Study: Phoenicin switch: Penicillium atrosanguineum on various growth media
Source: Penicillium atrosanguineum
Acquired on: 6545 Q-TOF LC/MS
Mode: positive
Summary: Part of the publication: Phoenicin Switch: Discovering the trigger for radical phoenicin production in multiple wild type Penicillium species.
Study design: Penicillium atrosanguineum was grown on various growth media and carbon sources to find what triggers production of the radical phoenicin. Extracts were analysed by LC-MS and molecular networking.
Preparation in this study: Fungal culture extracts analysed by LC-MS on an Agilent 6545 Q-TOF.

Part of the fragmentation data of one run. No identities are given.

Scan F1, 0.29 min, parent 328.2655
74.933;2 75.026;35 117.073;75 245.868;2 286.219;24 309.860;3 328.267;100

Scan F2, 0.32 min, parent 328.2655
75.026;37 117.073;100 286.218;32 309.909;3 328.266;82

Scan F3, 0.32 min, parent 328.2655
75.026;100 77.005;3 117.073;17 286.219;21

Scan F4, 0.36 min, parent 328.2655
75.026;86 117.073;100 246.861;6 286.218;35 328.267;94

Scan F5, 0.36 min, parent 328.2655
57.071;2 75.026;100 117.073;21 286.221;12

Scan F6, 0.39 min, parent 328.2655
75.025;47 117.072;100 286.220;13 287.137;3 328.266;85

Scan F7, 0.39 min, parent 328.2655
75.025;100 117.072;21 242.224;2 268.878;2 286.220;20

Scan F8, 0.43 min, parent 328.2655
75.025;38 117.072;100 286.216;18 328.267;52

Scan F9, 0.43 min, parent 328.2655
75.025;100 98.983;3 117.073;41 242.224;3 286.219;30

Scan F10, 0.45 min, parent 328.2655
75.026;33 117.073;100 286.221;19 328.266;65

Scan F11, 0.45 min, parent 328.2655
57.071;2 58.073;3 75.025;100 117.073;39 118.034;4 175.076;3 242.229;4 286.218;20

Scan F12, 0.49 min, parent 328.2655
75.026;49 117.073;100 264.892;4 286.218;40 287.225;5 328.266;61

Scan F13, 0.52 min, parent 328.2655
75.025;23 117.072;100 286.220;29 328.266;68

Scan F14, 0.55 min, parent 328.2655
75.026;35 117.072;100 246.856;4 254.858;3 286.219;30 328.267;75

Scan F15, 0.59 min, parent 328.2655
75.026;55 117.073;86 174.994;3 246.861;3 251.004;3 286.220;30 328.267;100

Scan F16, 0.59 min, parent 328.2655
71.085;3 75.025;100 117.072;29 118.030;3 118.076;2 242.236;3 286.219;26

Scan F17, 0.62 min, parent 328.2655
46.996;3 75.025;42 76.024;3 117.073;100 268.159;4 286.219;15 287.923;2 328.266;91

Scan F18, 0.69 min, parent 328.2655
75.026;49 117.072;100 118.072;2 286.218;27 328.266;79

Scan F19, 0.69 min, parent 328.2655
75.025;100 117.072;34 118.030;3 171.863;3 194.073;2 286.221;22 328.268;2

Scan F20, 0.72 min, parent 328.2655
75.026;40 117.073;100 286.220;9 286.849;3 328.267;70

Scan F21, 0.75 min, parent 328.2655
75.026;50 117.073;100 270.065;5 286.219;23 328.268;54

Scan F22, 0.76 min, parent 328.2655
43.054;5 57.071;2 75.026;100 117.073;26 242.229;3 286.221;25 287.220;2

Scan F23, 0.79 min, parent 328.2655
57.068;7 75.026;44 117.073;100 286.219;19 328.266;74

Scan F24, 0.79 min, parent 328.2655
57.069;3 75.026;100 117.073;32 201.023;3 241.084;2 286.218;19

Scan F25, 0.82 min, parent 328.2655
75.025;66 117.073;100 286.220;26 287.215;3 312.358;6 328.265;86

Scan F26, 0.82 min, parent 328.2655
71.085;6 75.026;100 117.073;40 242.234;3 286.219;14

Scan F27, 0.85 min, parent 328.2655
75.026;55 117.073;100 182.965;2 286.219;20 286.892;8 328.267;80

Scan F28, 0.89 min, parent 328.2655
75.026;76 117.073;100 242.229;5 286.218;38 286.775;2 328.267;80

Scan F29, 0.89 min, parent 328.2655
75.026;100 117.073;27 228.106;2 286.220;18

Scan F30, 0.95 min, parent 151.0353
66.018;46 68.982;35 110.008;100

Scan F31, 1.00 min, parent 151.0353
66.018;47 68.982;27 110.008;100

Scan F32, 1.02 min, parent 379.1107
122.923;8 124.924;13 126.918;14 208.871;21 296.065;43 332.786;11 332.836;8 379.112;100

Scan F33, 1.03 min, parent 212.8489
111.054;3 123.092;17 141.104;7 184.084;3 212.848;100

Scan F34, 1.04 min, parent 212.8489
94.049;7 94.932;7 110.084;14 123.092;100 212.851;6

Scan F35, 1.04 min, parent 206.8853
58.065;4 59.072;3 84.080;3 122.924;100 148.081;2 162.876;5 197.149;3

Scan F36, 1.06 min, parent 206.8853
58.064;4 84.081;4 122.055;3 122.924;100 143.152;4 197.103;4

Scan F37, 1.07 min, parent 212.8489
70.066;6 84.043;9 123.092;39 124.060;4 153.099;2 212.851;100

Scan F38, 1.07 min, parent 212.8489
82.050;11 94.052;5 108.067;9 122.085;9 123.092;100 125.106;17 133.060;3 137.069;5 153.103;6 169.101;3

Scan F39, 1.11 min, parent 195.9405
41.037;51 58.065;100 60.075;38 79.053;62 80.049;45 94.029;56 120.055;36 124.037;44 130.040;83 132.045;47

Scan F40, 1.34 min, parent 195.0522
82.014;57 87.045;34 89.059;34 109.074;78 110.057;68 110.975;63 125.071;100 144.063;100 145.031;39 149.020;28

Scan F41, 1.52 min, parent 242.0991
97.933;41 111.040;12 113.068;20 121.074;16 143.073;23 151.057;11 153.052;85 171.058;14 224.089;74 242.098;100

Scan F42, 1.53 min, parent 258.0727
85.083;72 113.059;42 127.121;35 140.088;33 144.986;35 147.031;91 176.083;39 185.089;53 240.135;42 258.070;100

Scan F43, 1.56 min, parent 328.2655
75.026;44 86.093;4 117.072;100 120.066;13 282.141;4 286.219;27 292.119;5 310.138;8 311.840;6 328.267;92

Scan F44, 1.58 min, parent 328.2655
70.064;3 71.085;3 75.025;100 102.052;3 117.072;35 118.030;3 228.099;3 258.118;2 286.219;21

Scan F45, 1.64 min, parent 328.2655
75.026;47 116.070;15 117.073;100 118.072;6 126.090;4 129.100;4 240.007;5 286.220;26 310.131;7 328.266;71

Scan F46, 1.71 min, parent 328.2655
75.026;51 116.071;12 117.073;100 120.067;2 158.030;3 171.112;2 213.084;2 251.016;3 286.218;32 328.265;71

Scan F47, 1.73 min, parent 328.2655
75.026;41 112.037;5 116.072;13 117.072;100 227.104;2 286.217;24 328.267;67

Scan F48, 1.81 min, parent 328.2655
70.028;3 70.066;2 71.085;3 75.026;100 117.072;17 135.045;3 242.228;4 286.219;24

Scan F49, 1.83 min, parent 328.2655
75.026;59 117.073;100 286.218;23 293.113;4 310.104;3 328.267;78

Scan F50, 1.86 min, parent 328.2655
75.025;25 76.027;2 117.031;3 117.072;100 286.219;28 328.267;50

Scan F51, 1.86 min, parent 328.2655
57.068;4 70.065;3 71.085;4 75.025;100 86.096;3 117.072;37 229.128;3 242.229;6 244.088;4 286.220;31

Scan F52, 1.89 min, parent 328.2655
75.026;81 76.026;6 103.039;4 117.073;100 185.127;2 270.127;3 285.109;4 286.219;36 298.092;3 328.267;95

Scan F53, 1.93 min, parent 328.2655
75.026;45 117.073;100 158.117;2 228.874;3 286.220;31 287.112;7 312.830;7 328.267;86

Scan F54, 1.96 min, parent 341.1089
132.054;48 167.049;90 179.045;53 185.056;94 197.060;45 211.035;61 216.030;56 219.098;70 249.090;100 271.127;66

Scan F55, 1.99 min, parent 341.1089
70.066;51 84.044;90 167.049;100 169.134;51 203.053;50 205.059;45 249.089;54 252.969;59 256.091;49 323.071;69

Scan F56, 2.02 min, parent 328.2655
75.026;58 117.073;100 189.028;2 286.221;23 287.214;5 328.266;85

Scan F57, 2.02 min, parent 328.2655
75.026;100 117.072;21 242.228;5 286.221;16

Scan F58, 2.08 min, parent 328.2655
75.026;31 87.989;4 117.073;100 146.025;3 229.113;4 282.152;3 283.122;5 286.220;23 298.092;5 328.267;67

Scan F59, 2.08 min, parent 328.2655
41.037;4 75.026;100 103.038;3 117.073;29 147.995;2 167.156;4 222.044;2 242.228;5 286.220;31 310.177;4

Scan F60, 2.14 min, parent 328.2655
57.068;4 70.063;4 75.026;44 117.073;100 174.049;3 185.908;4 282.913;4 284.071;4 286.219;28 328.266;77
